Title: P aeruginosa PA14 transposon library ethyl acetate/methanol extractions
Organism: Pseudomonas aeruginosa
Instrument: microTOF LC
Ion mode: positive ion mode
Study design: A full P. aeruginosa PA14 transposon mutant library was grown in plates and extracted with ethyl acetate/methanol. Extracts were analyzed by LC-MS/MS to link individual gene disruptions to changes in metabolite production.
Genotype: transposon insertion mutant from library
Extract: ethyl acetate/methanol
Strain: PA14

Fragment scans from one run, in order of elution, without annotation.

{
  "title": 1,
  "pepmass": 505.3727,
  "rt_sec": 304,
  "mz": [93.071,95.088,97.068,107.089,135.121,136.124,153.131,154.134,171.142,189.145],
  "abundance": [24,26,102,41,365,77,1000,92,653,41]
}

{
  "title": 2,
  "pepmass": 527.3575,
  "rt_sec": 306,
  "mz": [169.054,211.134,212.141,329.142,357.191,358.196,359.203,381.266,382.270,409.178],
  "abundance": [176,740,52,88,879,83,99,1000,181,52]
}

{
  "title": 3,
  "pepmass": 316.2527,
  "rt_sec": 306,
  "mz": [146.064,159.073,162.055,172.079,175.068,176.068,186.090,188.075,298.215,314.216],
  "abundance": [139,909,312,336,506,190,216,206,211,1000]
}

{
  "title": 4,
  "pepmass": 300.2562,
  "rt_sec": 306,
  "mz": [159.071,160.084,172.083,173.092,184.079,185.082,186.099,187.133,188.096,298.222],
  "abundance": [757,69,929,122,177,98,106,73,104,1000]
}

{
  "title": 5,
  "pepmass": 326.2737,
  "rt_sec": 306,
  "mz": [159.071,160.077,172.080,173.083,184.079,185.085,186.097,198.095,199.103,324.238],
  "abundance": [460,129,746,199,317,115,150,456,178,1000]
}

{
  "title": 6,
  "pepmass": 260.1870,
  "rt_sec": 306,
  "mz": [146.065,147.072,148.075,175.067,176.065,186.061,188.076,204.093],
  "abundance": [271,188,138,1000,287,133,116,160]
}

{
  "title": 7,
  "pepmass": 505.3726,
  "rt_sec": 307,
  "mz": [97.068,107.090,109.102,111.115,135.121,153.132,154.134,171.142,172.145,189.152],
  "abundance": [83,63,56,59,312,1000,86,548,33,41]
}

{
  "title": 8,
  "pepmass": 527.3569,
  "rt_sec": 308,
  "mz": [169.052,171.148,187.061,211.134,269.311,316.226,357.191,358.199,381.263,382.258],
  "abundance": [63,93,141,656,56,69,684,127,1000,177]
}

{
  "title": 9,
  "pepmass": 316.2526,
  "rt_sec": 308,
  "mz": [146.065,158.060,159.072,160.074,162.059,172.081,175.065,186.092,298.222,314.218],
  "abundance": [78,79,1000,99,265,197,236,185,97,455]
}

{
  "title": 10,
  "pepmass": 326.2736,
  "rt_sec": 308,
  "mz": [159.074,172.078,173.092,184.077,186.093,198.096,210.096,212.112,254.153,324.235],
  "abundance": [294,1000,175,308,110,277,72,134,62,878]
}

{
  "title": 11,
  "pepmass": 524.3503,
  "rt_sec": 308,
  "mz": [153.135,169.053,171.142,211.135,227.095,357.193,381.262,382.258,409.170,415.230],
  "abundance": [158,147,331,634,118,827,1000,167,109,150]
}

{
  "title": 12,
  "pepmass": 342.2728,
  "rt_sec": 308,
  "mz": [158.066,159.073,172.080,173.088,175.068,184.077,198.094,201.107,228.135,340.229],
  "abundance": [258,1000,795,295,316,542,305,337,242,816]
}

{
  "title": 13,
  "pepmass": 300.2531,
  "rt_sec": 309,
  "mz": [159.071,172.081,173.086,184.084,185.089,186.055,188.084,227.043,286.189,298.223],
  "abundance": [372,292,305,288,142,257,155,155,155,1000]
}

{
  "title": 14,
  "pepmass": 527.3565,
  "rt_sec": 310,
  "mz": [169.045,187.065,211.133,212.136,249.147,357.194,358.195,359.195,381.265,382.262],
  "abundance": [62,98,716,60,46,753,186,42,1000,129]
}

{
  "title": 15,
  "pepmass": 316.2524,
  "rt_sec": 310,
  "mz": [159.071,160.073,162.061,172.080,175.066,176.073,186.090,187.092,188.074,314.216],
  "abundance": [1000,210,224,211,568,190,313,163,222,934]
}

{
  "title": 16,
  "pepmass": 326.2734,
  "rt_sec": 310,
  "mz": [159.073,160.079,172.080,173.086,184.078,185.086,198.094,199.100,200.104,324.236],
  "abundance": [329,175,506,227,314,160,288,123,84,1000]
}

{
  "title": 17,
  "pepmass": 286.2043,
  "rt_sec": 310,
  "mz": [146.063,147.078,174.058,175.066,176.075,186.059,187.058,188.083,189.076,202.085],
  "abundance": [261,179,175,873,160,1000,132,203,198,189]
}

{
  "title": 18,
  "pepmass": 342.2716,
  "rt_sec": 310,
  "mz": [158.063,159.073,172.081,184.082,185.088,198.096,202.088,296.196,324.234,340.228],
  "abundance": [382,1000,494,315,353,232,253,203,709,838]
}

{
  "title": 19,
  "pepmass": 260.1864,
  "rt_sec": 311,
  "mz": [133.064,146.060,147.071,172.083,173.105,175.067,176.075,188.083,189.084,258.060],
  "abundance": [106,235,235,72,82,1000,82,85,157,79]
}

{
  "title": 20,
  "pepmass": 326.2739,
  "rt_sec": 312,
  "mz": [159.073,160.078,172.080,173.085,184.081,185.086,186.093,198.096,199.099,324.238],
  "abundance": [408,140,813,174,277,166,125,305,144,1000]
}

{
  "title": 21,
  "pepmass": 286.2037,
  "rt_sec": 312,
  "mz": [146.067,147.070,159.073,174.049,175.068,186.061,187.062,188.077,200.072,202.086],
  "abundance": [97,138,136,116,725,1000,188,252,151,120]
}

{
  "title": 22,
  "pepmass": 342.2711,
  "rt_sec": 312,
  "mz": [135.116,159.071,172.080,175.062,184.079,186.066,196.083,198.093,200.100,340.226],
  "abundance": [417,1000,948,636,424,424,358,636,331,981]
}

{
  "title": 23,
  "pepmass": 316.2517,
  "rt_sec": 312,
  "mz": [159.070,172.077,175.069,176.074,186.065,188.071,202.086,227.094,264.126,314.221],
  "abundance": [466,127,361,88,217,285,190,88,122,1000]
}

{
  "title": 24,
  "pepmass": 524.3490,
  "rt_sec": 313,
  "mz": [135.123,153.132,171.141,185.016,211.133,263.129,331.148,357.191,381.264,409.174],
  "abundance": [147,153,140,88,914,84,88,520,1000,89]
}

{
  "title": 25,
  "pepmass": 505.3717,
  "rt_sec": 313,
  "mz": [69.074,83.089,95.090,109.106,125.138,135.122,153.132,154.138,171.143,172.145],
  "abundance": [47,21,23,29,29,325,1000,141,583,86]
}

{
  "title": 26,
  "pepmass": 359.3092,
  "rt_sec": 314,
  "mz": [69.074,83.092,93.069,95.091,97.069,107.086,111.126,135.122,153.131,171.143],
  "abundance": [222,178,91,136,212,252,286,946,1000,271]
}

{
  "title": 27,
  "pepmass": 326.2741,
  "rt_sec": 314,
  "mz": [159.072,160.070,172.081,173.087,182.108,184.080,185.082,198.096,212.105,324.239],
  "abundance": [302,78,1000,136,78,137,80,96,86,347]
}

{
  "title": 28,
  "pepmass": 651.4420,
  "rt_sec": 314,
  "mz": [85.032,129.058,153.056,153.132,154.138,171.144,189.155,213.078,293.132,390.751],
  "abundance": [119,109,119,1000,176,555,166,144,99,116]
}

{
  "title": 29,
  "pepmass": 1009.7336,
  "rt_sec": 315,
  "mz": [135.121,153.132,171.143,172.146,189.153,239.096,275.117,293.130,341.273,359.283],
  "abundance": [72,484,1000,95,417,72,56,139,160,198]
}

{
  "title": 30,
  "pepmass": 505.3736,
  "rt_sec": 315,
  "mz": [83.090,95.088,97.070,107.089,111.122,135.122,153.132,154.136,171.143,172.147],
  "abundance": [46,59,52,64,80,309,1000,100,580,54]
}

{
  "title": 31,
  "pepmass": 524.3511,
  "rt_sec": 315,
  "mz": [153.132,169.053,171.141,211.134,221.108,357.191,381.265,382.269,415.253,433.239],
  "abundance": [221,160,251,566,120,1000,719,185,134,111]
}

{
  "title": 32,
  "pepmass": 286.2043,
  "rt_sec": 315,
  "mz": [130.067,144.051,146.066,175.064,177.078,186.061,187.061,188.073,189.073,214.085],
  "abundance": [72,80,76,1000,74,735,74,80,76,78]
}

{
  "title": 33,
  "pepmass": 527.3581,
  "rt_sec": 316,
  "mz": [187.061,211.135,212.134,329.158,357.193,358.197,381.265,382.265,415.235,510.579],
  "abundance": [156,970,64,56,829,254,1000,183,46,67]
}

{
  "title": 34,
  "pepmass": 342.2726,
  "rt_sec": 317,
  "mz": [159.069,162.059,172.081,173.085,175.066,200.107,202.086,212.114,324.234,325.248],
  "abundance": [1000,371,597,328,468,317,355,419,715,306]
}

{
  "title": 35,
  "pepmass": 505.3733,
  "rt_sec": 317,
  "mz": [107.087,109.106,111.123,135.121,136.121,153.132,154.134,171.143,172.140,189.153],
  "abundance": [75,81,68,385,55,1000,124,338,118,58]
}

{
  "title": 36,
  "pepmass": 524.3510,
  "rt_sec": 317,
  "mz": [135.125,169.049,187.045,211.135,212.145,357.190,358.202,363.254,381.263,391.179],
  "abundance": [239,102,127,685,108,1000,105,115,732,108]
}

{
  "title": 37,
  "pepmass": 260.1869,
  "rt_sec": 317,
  "mz": [130.059,144.054,146.071,175.067,176.069,186.061,188.078,202.095,231.172,258.152],
  "abundance": [209,178,258,1000,724,350,172,325,153,166]
}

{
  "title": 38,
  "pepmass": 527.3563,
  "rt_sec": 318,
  "mz": [169.052,187.059,211.137,212.133,260.173,315.184,357.189,358.193,381.265,382.276],
  "abundance": [102,95,526,65,69,56,365,111,1000,120]
}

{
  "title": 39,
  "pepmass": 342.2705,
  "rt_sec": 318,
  "mz": [158.062,159.073,162.057,172.077,173.084,175.070,186.094,188.082,199.098,324.241],
  "abundance": [265,1000,397,334,397,324,383,212,233,282]
}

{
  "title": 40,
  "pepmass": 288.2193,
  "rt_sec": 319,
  "mz": [146.065,147.068,159.074,174.063,175.070,186.058,187.062,188.076,202.092,286.183],
  "abundance": [329,281,123,394,834,1000,132,289,130,971]
}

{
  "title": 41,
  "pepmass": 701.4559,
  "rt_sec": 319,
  "mz": [169.045,211.138,239.165,315.109,316.118,333.115,409.296,410.301,503.247,555.349],
  "abundance": [292,219,223,887,183,339,1000,226,453,288]
}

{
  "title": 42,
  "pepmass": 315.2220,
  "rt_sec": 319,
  "mz": [119.078,147.069,170.097,172.079,175.066,185.085,186.055,188.072,263.091,302.172],
  "abundance": [190,390,255,180,1000,285,260,505,180,210]
}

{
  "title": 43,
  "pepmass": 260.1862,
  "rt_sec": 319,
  "mz": [98.068,134.066,147.071,159.069,173.080,175.065,186.084,188.071,203.062,215.093],
  "abundance": [111,138,273,263,125,1000,165,162,145,115]
}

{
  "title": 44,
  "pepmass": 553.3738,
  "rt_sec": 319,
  "mz": [134.095,169.048,211.133,239.178,357.194,358.192,380.188,407.276,408.301,551.358],
  "abundance": [179,168,587,194,602,270,168,1000,163,179]
}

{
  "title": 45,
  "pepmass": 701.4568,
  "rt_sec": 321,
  "mz": [211.133,315.110,316.112,333.117,409.294,410.289,503.253,531.274,555.347,556.337],
  "abundance": [130,917,206,144,1000,144,218,154,520,91]
}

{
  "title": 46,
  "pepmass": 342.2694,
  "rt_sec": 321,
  "mz": [158.061,159.073,160.082,162.057,172.080,175.068,186.066,324.239,325.245,340.231],
  "abundance": [260,633,1000,307,960,393,233,420,287,320]
}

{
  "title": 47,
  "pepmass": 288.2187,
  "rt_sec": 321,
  "mz": [146.065,159.069,174.060,175.067,176.071,186.061,187.060,188.076,189.083,286.185],
  "abundance": [112,90,148,425,277,1000,99,277,73,804]
}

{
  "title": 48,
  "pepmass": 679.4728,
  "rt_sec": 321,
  "mz": [135.121,153.130,163.150,171.141,181.163,182.167,189.154,199.174,217.183,239.095],
  "abundance": [235,1000,484,822,925,102,104,617,102,114]
}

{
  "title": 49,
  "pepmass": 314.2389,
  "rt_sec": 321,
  "mz": [146.064,147.068,172.083,175.070,186.062,188.078,200.079,212.111,215.093,312.228],
  "abundance": [359,320,544,1000,456,398,660,320,330,349]
}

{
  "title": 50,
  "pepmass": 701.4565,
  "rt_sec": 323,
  "mz": [211.133,315.111,316.118,317.093,333.120,409.297,410.298,503.252,555.352,556.353],
  "abundance": [195,819,160,101,171,1000,358,324,292,174]
}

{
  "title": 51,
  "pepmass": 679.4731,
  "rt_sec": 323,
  "mz": [135.121,153.131,154.138,163.152,171.141,181.162,182.165,199.173,200.178,239.094],
  "abundance": [266,1000,166,424,776,854,174,783,216,216]
}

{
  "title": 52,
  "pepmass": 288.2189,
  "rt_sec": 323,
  "mz": [130.066,146.065,158.066,159.075,174.062,175.067,176.072,186.056,188.076,286.182],
  "abundance": [93,197,177,154,126,594,95,797,168,1000]
}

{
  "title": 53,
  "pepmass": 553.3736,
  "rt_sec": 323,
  "mz": [169.028,211.137,212.149,236.112,236.200,357.191,358.191,385.221,407.280,409.290],
  "abundance": [116,670,127,112,112,659,268,156,1000,337]
}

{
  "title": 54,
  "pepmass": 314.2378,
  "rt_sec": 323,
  "mz": [159.071,174.059,175.064,185.088,186.065,188.072,189.084,200.086,202.101,312.201],
  "abundance": [322,266,1000,178,271,551,341,154,187,248]
}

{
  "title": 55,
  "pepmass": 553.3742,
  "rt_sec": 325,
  "mz": [187.065,203.029,211.136,212.137,357.195,383.201,407.282,408.287,409.298,551.354],
  "abundance": [152,101,686,132,843,154,1000,263,261,116]
}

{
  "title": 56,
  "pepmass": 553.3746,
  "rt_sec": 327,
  "mz": [211.132,212.141,244.137,286.184,357.193,358.198,383.204,407.281,408.295,409.294],
  "abundance": [772,186,108,116,945,113,128,1000,391,215]
}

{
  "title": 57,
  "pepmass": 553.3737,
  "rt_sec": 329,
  "mz": [185.010,211.134,239.162,343.071,357.191,358.197,383.210,407.282,408.282,409.290],
  "abundance": [130,1000,152,125,673,230,161,665,202,310]
}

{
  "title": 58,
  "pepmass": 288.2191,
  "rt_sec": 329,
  "mz": [146.063,162.055,175.067,176.072,186.061,187.057,188.078,189.077,200.078,286.183],
  "abundance": [201,153,881,242,1000,191,446,180,245,814]
}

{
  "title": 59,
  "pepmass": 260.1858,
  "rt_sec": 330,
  "mz": [133.057,147.068,159.069,160.075,167.045,175.067,177.077,187.062,188.075,189.081],
  "abundance": [209,165,216,216,165,1000,173,194,245,252]
}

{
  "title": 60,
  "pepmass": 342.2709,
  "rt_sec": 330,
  "mz": [159.072,161.061,172.081,174.054,175.067,188.079,202.095,226.131,324.234,340.240],
  "abundance": [790,333,371,408,655,383,333,346,346,1000]
}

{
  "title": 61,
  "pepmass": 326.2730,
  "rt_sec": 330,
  "mz": [146.030,159.073,168.085,172.077,173.078,184.079,185.088,186.093,198.101,245.119],
  "abundance": [316,484,337,537,347,1000,684,642,347,316]
}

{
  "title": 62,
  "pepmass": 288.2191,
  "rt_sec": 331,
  "mz": [146.064,147.068,172.083,175.067,176.074,186.059,189.081,200.079,201.089,286.184],
  "abundance": [375,122,143,753,145,1000,161,115,127,954]
}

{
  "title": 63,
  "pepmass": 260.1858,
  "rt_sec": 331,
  "mz": [146.065,147.068,158.065,159.077,162.057,175.069,204.111,258.151],
  "abundance": [359,164,133,128,282,1000,128,113]
}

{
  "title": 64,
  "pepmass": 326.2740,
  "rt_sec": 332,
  "mz": [118.036,159.073,160.075,172.079,173.088,184.085,185.086,253.117,271.133,289.140],
  "abundance": [288,1000,636,712,322,517,602,279,584,305]
}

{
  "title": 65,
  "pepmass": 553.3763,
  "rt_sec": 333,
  "mz": [169.050,170.057,211.135,212.138,239.168,357.192,358.200,407.281,408.286,409.295],
  "abundance": [79,58,823,158,76,869,137,1000,341,193]
}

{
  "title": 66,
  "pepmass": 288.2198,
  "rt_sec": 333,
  "mz": [147.070,162.058,174.062,175.066,176.076,186.060,187.065,188.070,202.092,286.186],
  "abundance": [141,138,118,698,189,925,133,168,141,1000]
}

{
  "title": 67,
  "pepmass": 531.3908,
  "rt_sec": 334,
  "mz": [95.091,135.121,137.133,153.131,161.136,163.155,171.142,179.150,181.164,197.155],
  "abundance": [143,355,149,1000,570,194,420,322,194,96]
}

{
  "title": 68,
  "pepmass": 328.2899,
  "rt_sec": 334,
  "mz": [159.070,172.081,173.080,185.084,186.095,187.089,198.092,240.096,253.128,326.251],
  "abundance": [383,132,202,178,153,188,125,164,122,1000]
}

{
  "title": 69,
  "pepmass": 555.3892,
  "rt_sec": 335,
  "mz": [169.051,211.137,212.142,239.169,357.195,383.208,385.233,407.279,409.294,553.345],
  "abundance": [149,591,266,198,1000,182,152,387,789,775]
}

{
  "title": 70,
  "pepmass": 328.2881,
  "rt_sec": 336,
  "mz": [159.072,167.021,172.076,184.081,185.089,190.065,198.089,199.135,203.030,326.255],
  "abundance": [490,159,75,393,305,75,148,88,93,1000]
}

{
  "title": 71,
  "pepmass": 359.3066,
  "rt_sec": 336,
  "mz": [85.073,93.074,95.089,107.105,111.097,135.121,149.148,153.130,171.145,343.238],
  "abundance": [103,157,114,114,125,108,98,1000,95,100]
}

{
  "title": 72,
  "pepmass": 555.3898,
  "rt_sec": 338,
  "mz": [169.046,211.133,239.168,357.195,358.195,385.219,393.021,409.296,410.313,553.322],
  "abundance": [137,808,373,605,197,227,98,1000,111,116]
}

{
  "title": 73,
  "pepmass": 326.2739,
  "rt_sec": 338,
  "mz": [159.072,160.084,170.107,170.165,172.074,184.082,185.083,190.029,198.101,291.149],
  "abundance": [774,286,201,226,280,1000,335,366,323,232]
}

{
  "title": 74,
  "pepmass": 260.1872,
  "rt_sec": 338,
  "mz": [146.065,159.069,175.061,176.061,186.096,187.080,188.075,189.082,201.099,244.182],
  "abundance": [610,305,1000,257,276,295,753,429,305,295]
}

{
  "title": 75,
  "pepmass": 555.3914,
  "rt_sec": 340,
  "mz": [187.064,211.134,239.162,313.103,357.192,358.193,385.224,409.298,410.296,553.353],
  "abundance": [141,501,234,86,651,141,198,1000,231,85]
}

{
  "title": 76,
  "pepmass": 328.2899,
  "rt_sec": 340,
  "mz": [146.060,159.073,160.073,172.077,184.075,185.088,186.095,273.146,326.253,326.397],
  "abundance": [161,445,170,864,131,220,267,220,1000,153]
}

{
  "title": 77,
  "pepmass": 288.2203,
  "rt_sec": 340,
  "mz": [118.071,147.068,159.068,174.062,175.065,186.062,187.064,188.076,201.080,286.184],
  "abundance": [88,79,173,79,853,430,175,428,124,1000]
}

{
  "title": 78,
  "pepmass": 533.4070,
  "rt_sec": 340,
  "mz": [85.108,97.071,135.123,153.130,163.152,164.155,171.144,181.163,199.173,200.179],
  "abundance": [85,124,188,885,670,95,403,1000,506,218]
}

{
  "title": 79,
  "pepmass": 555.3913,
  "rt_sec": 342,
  "mz": [211.136,239.162,240.167,313.097,357.192,358.197,385.225,386.227,409.296,410.296],
  "abundance": [453,113,72,73,736,139,187,80,1000,286]
}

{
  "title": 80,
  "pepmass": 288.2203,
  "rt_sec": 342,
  "mz": [146.063,147.076,175.067,176.069,186.056,187.053,188.075,198.090,202.078,286.188],
  "abundance": [217,325,1000,203,744,97,480,130,147,686]
}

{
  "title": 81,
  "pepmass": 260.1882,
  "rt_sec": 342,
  "mz": [84.961,146.061,147.074,174.070,175.068,176.074,188.084,200.124,246.108,258.151],
  "abundance": [426,574,852,574,1000,445,537,463,463,556]
}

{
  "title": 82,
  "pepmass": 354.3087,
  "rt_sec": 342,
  "mz": [172.081,173.088,175.073,186.095,186.983,198.091,208.994,215.130,256.168,270.189],
  "abundance": [1000,294,500,608,353,245,265,314,275,275]
}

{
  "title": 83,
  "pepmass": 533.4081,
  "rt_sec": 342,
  "mz": [107.086,121.103,135.121,153.131,163.151,164.157,171.141,181.162,182.167,199.173],
  "abundance": [86,121,288,1000,575,82,522,634,169,582]
}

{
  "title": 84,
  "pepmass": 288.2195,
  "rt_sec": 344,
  "mz": [147.071,159.067,175.068,176.065,186.058,187.062,188.079,189.084,214.090,286.182],
  "abundance": [184,232,685,115,549,90,147,103,163,1000]
}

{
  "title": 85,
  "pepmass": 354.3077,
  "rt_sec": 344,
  "mz": [155.082,159.074,172.086,186.104,187.105,199.097,254.152,288.003,312.271,352.267],
  "abundance": [632,397,868,559,368,338,426,338,338,1000]
}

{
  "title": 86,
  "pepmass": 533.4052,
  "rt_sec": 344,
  "mz": [83.091,97.104,135.120,153.131,163.151,171.142,172.143,181.162,182.168,199.173],
  "abundance": [128,106,211,1000,729,573,95,694,95,588]
}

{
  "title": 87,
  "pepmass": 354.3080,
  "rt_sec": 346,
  "mz": [159.077,160.083,172.081,173.081,184.079,185.090,226.131,228.148,295.099,352.264],
  "abundance": [300,145,1000,160,155,195,140,130,125,495]
}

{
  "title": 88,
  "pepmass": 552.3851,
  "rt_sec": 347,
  "mz": [153.130,169.049,171.143,181.161,211.132,239.164,286.185,357.193,385.217,409.292],
  "abundance": [109,128,94,94,469,260,120,788,263,1000]
}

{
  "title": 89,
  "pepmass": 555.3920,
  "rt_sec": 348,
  "mz": [169.052,211.133,212.135,239.166,357.193,358.200,385.223,386.222,409.297,410.300],
  "abundance": [177,674,116,201,726,203,435,98,1000,144]
}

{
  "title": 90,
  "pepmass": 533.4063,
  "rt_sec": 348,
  "mz": [97.071,107.091,135.126,153.132,154.139,163.152,171.141,181.163,182.168,199.173],
  "abundance": [70,78,186,780,83,561,499,1000,109,221]
}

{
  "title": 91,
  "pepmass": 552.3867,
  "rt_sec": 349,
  "mz": [71.053,85.037,181.151,211.131,286.181,310.359,357.195,373.937,409.303,451.226],
  "abundance": [156,156,156,967,152,156,654,166,1000,161]
}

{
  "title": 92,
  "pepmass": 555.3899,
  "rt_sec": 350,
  "mz": [169.053,201.000,203.020,211.137,212.139,239.164,357.196,358.199,385.209,409.291],
  "abundance": [293,134,131,503,245,307,786,159,248,1000]
}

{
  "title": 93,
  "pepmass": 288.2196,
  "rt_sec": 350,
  "mz": [146.062,147.076,175.068,176.071,186.061,187.061,188.078,189.084,255.058,286.184],
  "abundance": [291,131,633,166,770,169,160,166,137,1000]
}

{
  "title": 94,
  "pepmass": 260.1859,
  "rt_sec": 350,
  "mz": [146.057,147.073,174.062,175.069,176.078,186.061,244.172,246.198,258.141],
  "abundance": [179,352,148,1000,219,128,102,128,153]
}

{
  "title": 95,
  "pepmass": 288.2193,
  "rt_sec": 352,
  "mz": [103.060,121.082,146.061,167.078,175.070,176.068,186.063,187.064,188.074,286.183],
  "abundance": [126,103,103,123,842,316,884,236,284,1000]
}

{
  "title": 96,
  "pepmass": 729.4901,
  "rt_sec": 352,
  "mz": [315.111,333.113,385.225,437.331,438.331,531.282,583.388,685.434,686.432,687.453],
  "abundance": [676,306,201,1000,209,248,299,892,327,148]
}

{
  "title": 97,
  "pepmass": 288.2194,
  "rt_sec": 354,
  "mz": [159.069,174.061,175.066,176.072,186.059,188.079,193.064,198.092,202.094,286.186],
  "abundance": [179,242,1000,308,901,527,139,139,187,913]
}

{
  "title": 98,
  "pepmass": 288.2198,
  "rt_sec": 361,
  "mz": [146.068,158.057,175.065,176.069,186.058,187.062,188.073,200.112,270.179,286.183],
  "abundance": [214,181,926,166,719,317,321,140,144,1000]
}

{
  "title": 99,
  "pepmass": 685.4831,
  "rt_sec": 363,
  "mz": [89.069,212.149,256.924,329.142,351.242,354.283,434.898,495.312,496.263,629.808],
  "abundance": [912,912,559,559,706,765,559,1000,618,706]
}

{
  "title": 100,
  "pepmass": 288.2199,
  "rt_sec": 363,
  "mz": [104.052,147.071,159.074,175.065,176.075,184.084,186.057,188.075,216.132,286.183],
  "abundance": [80,148,109,1000,182,82,459,129,82,488]
}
